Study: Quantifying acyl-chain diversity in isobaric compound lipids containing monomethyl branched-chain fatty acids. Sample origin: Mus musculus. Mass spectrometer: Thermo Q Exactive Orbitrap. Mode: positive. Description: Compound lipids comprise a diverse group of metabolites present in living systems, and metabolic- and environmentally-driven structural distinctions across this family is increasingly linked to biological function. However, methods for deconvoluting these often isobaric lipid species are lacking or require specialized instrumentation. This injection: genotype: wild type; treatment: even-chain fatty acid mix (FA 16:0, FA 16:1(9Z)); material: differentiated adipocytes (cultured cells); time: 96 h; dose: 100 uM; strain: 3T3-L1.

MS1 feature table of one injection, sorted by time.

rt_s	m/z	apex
1619	833.741	6.1e5
1619	760.585	4.8e5
1619	904.757	4.2e5
1619	889.804	4.0e5
1619	575.539	1.0e6
1619	1770.570	6.8e5
1619	589.555	4.4e5
1620	831.777	5.5e5
1620	1739.597	3.8e5
1621	821.741	4.0e6
1621	899.745	2.8e6
1621	818.723	2.3e6
1621	1744.555	2.2e6
1621	835.757	1.7e6
1621	847.757	1.7e6
1621	810.751	1.6e6
1621	806.723	1.5e6
1621	912.835	1.2e6
1621	219.703	3.8e5
1622	941.728	5.2e5
1622	853.764	5.2e5
1622	591.534	4.3e5
1623	603.534	1.3e6
1624	910.822	1.4e6
1625	860.806	3.5e6
1626	563.539	3.1e6
1626	886.821	1.6e6
1626	1718.538	1.4e6
1626	577.553	6.1e5
1626	917.833	4.8e5
1626	883.831	4.2e5
1626	926.749	4.0e5
1627	1687.567	4.8e5
1628	1692.524	2.2e6
1628	873.730	2.1e6
1628	827.745	1.4e6
1628	563.504	1.2e6
1628	1088.978	5.0e5
1628	1662.509	4.4e5
1628	851.826	4.2e5
1629	805.763	2.1e6
1629	852.733	1.4e6
1629	892.867	4.5e5
1630	876.800	2.9e6
1630	837.772	1.8e6
1630	874.784	1.3e6
1630	865.803	9.8e5
1630	916.829	8.7e5
1630	535.508	8.2e5
1630	811.758	6.9e5
1630	565.519	5.6e5
1630	732.552	4.4e5
1632	551.538	2.7e6
1632	839.746	9.7e5
1632	883.839	4.2e5
1633	825.808	6.9e5
1634	944.863	3.5e6
1634	801.730	2.6e6
1634	779.748	2.5e6
1634	537.490	1.6e6
1634	866.853	9.6e5
1634	838.821	6.7e5
1634	880.869	6.5e5
1634	1062.962	4.0e5
1635	938.853	7.9e5
1635	817.704	4.2e5
1636	240.268	1.1e6
1637	813.730	1.2e6
1637	900.838	5.6e5
1638	888.838	2.3e6
1638	923.804	1.1e6
1638	988.926	6.1e5
1638	871.771	5.7e5
1638	1002.942	4.8e5
1639	824.768	4.3e6
1639	836.769	3.0e6
1639	877.804	1.6e6
1641	912.838	2.0e6
1641	917.793	4.0e5
1642	732.553	5.0e5
1643	589.555	3.7e6
1644	874.822	6.0e5
1644	946.916	5.4e5
1645	845.795	1.5e6
1645	890.854	1.0e6
1645	932.900	8.5e5
1645	918.884	4.1e5
1646	897.787	3.8e6
1646	867.777	3.0e6
1646	962.911	1.9e6
1646	976.926	1.3e6
1646	948.893	1.2e6
1646	935.881	8.6e5
1646	913.763	7.8e5
1646	603.534	7.6e5
1646	591.535	4.9e5
1646	904.869	4.6e5
1646	883.750	3.8e5
1650	864.833	2.9e6
1650	591.571	8.6e5
1650	1103.998	5.6e5
1651	846.754	2.1e6
1651	818.723	1.9e6
1651	862.785	1.5e6
1651	796.738	1.4e6
1651	810.753	1.4e6
1651	792.707	1.3e6
1651	930.847	9.5e5
1651	807.726	8.1e5
1651	865.804	7.9e5
1651	565.519	7.9e5
1651	890.812	7.3e5
1651	909.865	7.1e5
1651	732.552	6.6e5
1651	832.739	6.1e5
1651	760.584	5.0e5
1651	888.799	3.9e5
1652	819.780	4.0e6
1652	577.519	3.4e6
1652	922.875	1.1e6
1652	892.868	1.0e6
1653	871.772	3.1e6
1653	906.884	1.8e6
1653	936.895	1.7e6
1653	920.900	1.4e6
1653	950.910	1.2e6
1653	878.853	1.1e6
1653	1102.995	8.0e5
1653	857.735	7.7e5
1653	887.746	7.0e5
1653	593.550	6.7e5
1653	579.535	6.1e5
1653	984.894	3.9e5
1653	535.508	1.3e6
1654	848.806	9.1e5
1654	1076.979	7.7e5
1654	1081.934	5.0e5
1657	565.551	2.1e6
1658	884.821	2.8e6
1658	369.351	1.1e6
1658	613.570	8.9e5
1658	963.834	6.1e5
1659	880.868	2.4e6
1659	839.822	1.7e6
1659	894.884	1.5e6
1659	866.852	1.5e6
1659	852.837	1.4e6
1659	914.853	9.7e5
1659	831.719	9.2e5
1659	824.806	5.4e5
1659	509.492	5.3e5
1659	1608.503	4.9e5
1659	523.508	4.9e5
1661	818.722	4.2e6
1661	794.722	3.8e6
1661	878.814	3.5e6
1661	862.784	3.4e6
1661	874.785	2.8e6
1661	806.723	2.6e6
1661	792.707	2.6e6
1661	864.798	2.6e6
1661	810.756	2.3e6
1661	796.738	2.3e6
1661	937.819	1.8e6
1661	904.830	1.5e6
1661	890.814	1.4e6
1661	549.487	1.4e6
1661	860.770	1.2e6
1661	902.815	9.7e5
1661	732.553	9.4e5
1661	833.742	7.8e5
1661	760.584	7.6e5
1661	780.707	7.4e5
1661	961.894	7.4e5
1661	827.708	7.2e5
1661	888.800	6.8e5
1661	790.691	6.2e5
1661	853.726	6.0e5
1661	766.691	5.9e5
1661	782.721	5.5e5
1661	825.695	5.4e5
1661	547.471	5.1e5
1661	764.676	4.5e5
1661	855.739	4.5e5
1661	778.691	4.3e5
1661	844.737	3.9e5
1661	974.909	3.8e5
1662	988.926	4.5e5
1662	858.805	4.1e5
1664	1002.942	6.0e5
1664	1016.957	4.7e5
1666	888.838	8.8e5
1668	927.777	6.8e5
1669	911.803	3.4e6
1669	990.942	1.1e6
1669	935.878	1.1e6
1669	877.841	8.7e5
1669	949.898	5.7e5
1669	605.550	5.5e5
1670	836.769	3.6e6
1670	876.800	3.1e6
1670	834.754	2.8e6
1670	818.723	2.6e6
1670	808.738	2.6e6
1670	846.754	2.5e6
1670	794.722	2.2e6
1670	862.785	2.0e6
1670	878.812	1.8e6
1670	874.785	1.7e6
1670	806.723	1.6e6
1670	810.753	1.5e6
1670	792.707	1.5e6
1670	832.739	8.3e5
1670	865.804	8.0e5
1670	860.770	7.4e5
1670	797.742	6.4e5
1670	732.553	5.6e5
1670	760.584	5.5e5
1670	780.707	4.9e5
1670	891.819	4.7e5
1670	766.690	4.2e5
1671	976.926	1.4e6
1671	962.910	9.5e5
1671	876.838	1.2e6
1675	920.901	4.0e5
1676	577.555	1.6e6
1676	833.794	5.3e5
1677	885.788	2.7e6
1677	950.910	2.0e6
1677	936.894	1.2e6
1677	922.876	9.2e5
1677	579.535	8.5e5
1677	901.762	6.1e5
1677	549.523	5.4e5
1678	964.926	1.4e6
1678	886.837	1.0e6
1678	855.777	9.4e5
1678	607.565	5.5e5
1678	972.895	1.1e6
1678	862.822	1.0e6
1678	895.850	4.2e5
1683	537.524	1.4e6
1684	824.806	4.2e6
1684	806.795	9.1e5
1684	523.508	7.6e5
1684	807.780	5.2e5
1684	894.885	5.0e5
1684	565.519	4.5e5
1684	908.901	3.9e5
1685	946.879	3.3e6
1685	829.761	1.3e6
1685	565.554	7.9e5
1685	951.835	3.8e5
1686	872.821	4.6e5
1687	836.807	7.5e5
1691	824.768	4.3e6
1691	837.773	1.6e6
1691	864.800	1.4e6
1691	879.820	8.2e5
1691	811.758	6.4e5
1695	920.863	2.8e6
1695	890.854	1.8e6
1695	895.808	5.3e5
1695	732.553	5.8e5
1695	760.584	5.1e5
1699	591.571	2.0e6
1700	563.539	1.5e6
1701	934.917	5.1e5
1702	847.811	5.5e5
1702	892.868	5.1e5
1702	894.848	3.1e6
1702	986.911	2.0e6
1702	869.793	1.5e6
1702	899.804	3.8e5
1704	912.853	5.3e5
1704	988.919	5.5e5
1707	965.851	6.7e5
1709	537.524	2.4e6
1709	579.534	5.4e5
1710	843.777	1.4e6
1710	821.795	7.4e5
1710	908.900	5.6e5
1711	886.837	2.5e6
1711	613.570	8.9e5
1713	851.789	2.8e6
1713	826.776	5.0e5
1713	551.503	4.9e5
1714	939.835	5.1e5
1715	369.351	2.0e6
1715	673.589	3.9e5
1721	862.785	4.2e6
1721	810.754	3.4e6
1721	796.738	2.5e6
1721	792.707	2.3e6
1721	904.831	2.1e6
1721	892.831	1.8e6
1721	906.845	1.8e6
1721	890.816	1.8e6
1721	902.816	1.4e6
1721	827.709	1.1e6
1721	551.503	1.1e6
1721	920.862	1.0e6
1721	537.523	1.0e6
1721	855.740	9.9e5
1721	894.846	9.5e5
1721	888.801	9.2e5
1721	918.846	9.2e5
1721	577.519	9.2e5
1721	853.726	8.7e5
1721	825.695	8.4e5
1721	829.724	7.5e5
1721	790.692	5.8e5
1721	563.539	5.6e5
1721	766.691	5.6e5
1721	841.725	5.3e5
1721	782.722	5.1e5
1721	946.878	4.8e5
1721	881.756	4.7e5
1721	844.739	4.4e5
1721	930.846	4.0e5
1722	832.739	1.3e6
1722	932.862	8.4e5
1722	846.754	4.3e6
1722	818.723	4.1e6
1722	794.723	3.4e6
1722	874.785	3.2e6
1722	806.723	2.5e6
1722	860.769	1.4e6
1722	549.488	1.1e6
1722	780.707	7.0e5
1722	732.553	6.1e5
1722	760.585	5.8e5
1722	872.769	4.4e5
1722	804.708	3.8e5
1722	575.502	3.8e5
1725	878.854	6.4e5
1726	846.754	4.1e6
1726	808.738	4.0e6
1726	794.722	3.5e6
1726	862.785	2.9e6
1726	806.723	2.7e6
1726	792.707	2.7e6
1726	874.785	2.6e6
1726	810.753	2.3e6
1726	864.800	2.1e6
1726	796.737	2.1e6
1726	832.738	1.3e6
1726	860.770	1.2e6
1726	663.453	1.2e6
1726	902.817	9.8e5
1726	732.553	8.6e5
1726	549.487	8.6e5
1726	760.584	7.9e5
1726	780.707	7.8e5
1726	888.801	7.7e5
1726	891.819	7.2e5
1726	905.834	6.7e5
1726	766.691	6.5e5
1726	551.503	6.4e5
1726	918.846	6.1e5
1726	790.692	6.0e5
1726	758.569	4.7e5
1726	872.769	4.6e5
1726	782.722	4.4e5
1726	804.708	4.2e5
1726	844.738	4.1e5
1726	778.691	3.9e5
1726	879.857	4.4e5
1729	913.819	4.0e5
1730	908.863	3.9e6
1731	974.910	1.1e6
1732	836.769	4.3e6
1732	876.800	3.8e6
1732	846.754	3.4e6
1732	808.738	3.4e6
1732	834.754	3.3e6
1732	818.723	3.3e6
1732	794.722	2.6e6
1732	862.785	2.2e6
1732	806.723	2.1e6
1732	874.785	2.0e6
1732	792.707	1.9e6
1732	810.753	1.7e6
1732	864.799	1.7e6
1732	796.737	1.6e6
1732	832.738	1.1e6
1732	860.770	9.4e5
1732	904.831	9.4e5
1732	888.852	8.7e5
1732	890.815	8.6e5
1732	732.553	7.8e5
1732	892.830	7.8e5
1732	902.816	7.7e5
1732	549.487	7.1e5
1732	780.707	6.6e5
1732	906.845	6.6e5
1732	760.584	6.5e5
1732	827.709	6.5e5
1732	825.694	5.9e5
1732	888.801	5.5e5
